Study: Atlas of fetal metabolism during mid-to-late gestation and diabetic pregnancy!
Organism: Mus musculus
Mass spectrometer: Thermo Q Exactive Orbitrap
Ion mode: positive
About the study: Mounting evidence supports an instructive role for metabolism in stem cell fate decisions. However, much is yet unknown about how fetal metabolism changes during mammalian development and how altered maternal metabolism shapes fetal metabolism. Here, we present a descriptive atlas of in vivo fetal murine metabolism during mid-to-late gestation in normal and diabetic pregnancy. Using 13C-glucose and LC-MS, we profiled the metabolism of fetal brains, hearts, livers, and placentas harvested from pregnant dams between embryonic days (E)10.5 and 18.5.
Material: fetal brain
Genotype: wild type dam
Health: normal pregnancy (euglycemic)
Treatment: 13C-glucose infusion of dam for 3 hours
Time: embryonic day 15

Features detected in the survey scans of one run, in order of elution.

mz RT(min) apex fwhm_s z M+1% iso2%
190.143 27.03 4.1e3 34 - - -
194.153 27.08 7.8e3 52 - - -
143.070 27.08 4.4e3 45 - - -
257.099 27.14 4.6e3 45 - - -
268.153 27.14 4.5e3 31 - - -
319.165 27.14 4.5e3 38 - - -
138.054 27.14 4.2e3 59 - - -
213.094 27.20 2.2e4 140 - - -
171.104 27.20 6.1e3 94 - - -
241.144 27.20 4.6e3 122 - - -
400.886 27.20 4.0e3 31 - - -
205.118 27.20 3.9e3 17 - - -
331.172 27.26 4.7e3 52 - - -
254.149 27.26 4.2e3 59 - - -
241.179 27.31 3.7e3 24 - - -
316.283 27.49 5.6e3 31 - - -
209.059 27.49 5.3e3 69 - - -
184.965 27.49 4.6e3 31 - - -
324.143 27.49 4.0e3 21 - - -
154.990 27.55 2.2e4 18 - - -
240.122 27.55 4.5e3 17 - - -
472.207 27.61 4.5e3 24 - - -
570.455 27.61 4.4e3 38 - - -
421.171 27.61 4.3e3 21 - - -
141.065 27.66 4.4e3 20 - - -
241.215 27.78 5.2e3 93 - - -
